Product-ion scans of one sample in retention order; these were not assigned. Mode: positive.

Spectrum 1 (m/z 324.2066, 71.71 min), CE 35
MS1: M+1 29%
268.1627 100
212.0966 3

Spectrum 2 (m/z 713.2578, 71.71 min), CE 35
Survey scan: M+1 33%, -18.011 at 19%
695.4184 100
694.7532 98
323.2849 60
341.1590 56
677.6793 54
324.1953 41
355.2357 39
668.3372 37
643.8925 33
321.2086 31
394.4256 31
549.5312 28
409.3338 28
452.3992 27
600.7805 27
583.4114 26
581.7767 25
531.0278 25
301.1542 25
464.8963 25
561.2469 25
333.2827 24
670.4055 23
501.2194 22
471.5317 22
383.0480 21
665.6979 20
340.1935 19

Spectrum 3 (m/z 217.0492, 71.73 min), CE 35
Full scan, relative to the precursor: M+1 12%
202.0123 100
203.0515 56
173.0173 12
174.1420 7
189.9808 3
189.0314 3

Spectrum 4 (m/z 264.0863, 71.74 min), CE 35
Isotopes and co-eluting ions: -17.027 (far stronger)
247.1658 100
246.2080 94
205.1211 68
149.0874 64
220.1539 63
218.1696 61
159.2057 52
204.1609 52
249.1072 49
119.0613 37
235.9189 35
221.1508 28
199.9897 23
223.2305 22
210.1551 19
243.0325 19
202.8528 16
190.1892 14
110.8519 13
106.0435 12
161.1206 12
248.2076 12
175.9179 11
124.1366 11
171.1122 11
172.8871 11
167.2085 11
152.1403 9

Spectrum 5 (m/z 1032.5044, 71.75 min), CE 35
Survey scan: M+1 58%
870.3180 100
723.4499 38
852.5955 8
705.2975 7
885.2220 6
1014.4364 5
851.9307 4
741.3293 3
957.4773 3
795.4769 3

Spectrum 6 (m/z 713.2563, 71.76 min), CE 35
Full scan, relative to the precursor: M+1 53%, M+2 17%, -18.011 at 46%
341.1945 100
694.8210 61
323.2754 45
335.2150 45
600.6174 36
276.7766 30
551.5828 29
601.9639 28
470.9321 27
550.8474 27
669.4674 27
221.0800 25
462.3743 24
695.4794 23
567.1849 21
539.2827 21
614.3059 20
297.1599 20
447.3463 19
451.1473 19
445.4521 19
319.2745 18
338.2337 17
466.5664 17
421.3398 16
589.1927 16
624.3399 15
561.3275 15

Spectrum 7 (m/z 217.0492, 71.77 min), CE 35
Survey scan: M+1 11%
201.9444 100
202.9828 58
173.0199 15
174.0784 7
190.0637 3
189.0048 2

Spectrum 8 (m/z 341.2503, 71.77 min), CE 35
323.2372 100
247.2888 5
135.0906 3
305.2281 3
120.9951 2

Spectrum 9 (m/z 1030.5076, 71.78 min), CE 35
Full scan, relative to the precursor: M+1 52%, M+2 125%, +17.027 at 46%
870.4492 100
723.4222 52
852.5498 14
869.8448 13
885.3639 8
1014.2812 5
705.4449 4
957.4238 4
834.5049 3
620.3107 2
741.0255 2

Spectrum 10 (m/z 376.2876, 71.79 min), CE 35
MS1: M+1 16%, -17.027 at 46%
341.1400 100
358.3557 94
327.2663 63
313.0801 62
275.8535 50
357.3791 46
318.9785 41
362.1434 41
359.1535 38
317.2269 32
368.1680 27
337.1324 20
331.3048 20
145.1474 19
361.3918 17
138.0230 17
367.0017 16
224.9152 15
220.2017 15
254.0641 15
277.3196 12
269.3215 11
287.1278 11
214.8503 10
193.2059 9
335.1304 9
348.1806 9
360.4404 9

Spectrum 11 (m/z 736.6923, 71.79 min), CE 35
271.0270 100
513.3483 88
465.2848 78
508.5576 63
718.7521 54
405.1016 49
575.3360 46
358.0060 29
266.9706 27
428.7289 26
427.2448 25
550.6320 24
552.7831 24
346.1757 22
605.1848 21
549.4520 21
470.3838 19
518.9265 19
578.4404 18
585.9359 17
254.9431 17
418.0063 17
439.3171 16
638.2440 15
469.4702 15
699.8914 15
272.2092 15
543.3247 14

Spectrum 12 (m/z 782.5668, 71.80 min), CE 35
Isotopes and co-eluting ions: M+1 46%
502.4529 100
403.3991 67
272.1829 63
520.3306 56
379.9382 46
521.2750 45
652.2011 44
766.3006 39
655.2218 34
418.9334 30
519.1801 30
749.5713 26
603.2967 26
696.8833 25
271.1129 25
522.5520 25
551.0251 24
734.0464 23
489.1054 22
313.2079 20
466.5160 20
613.0640 19
564.6547 18
689.5543 18
409.2860 18
588.1216 18
504.4922 17
698.2527 17

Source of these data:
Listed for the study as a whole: Petroselinum crispum, blank sample
MS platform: LTQ-FT (Thermo Fisher Scientific)
Sample: treatment: greenhouse grown, 34S labeled; tissue: shoot; cultivar: Paramount; organism: Petroselinum crispum
Data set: LC-MS analysis of parsley
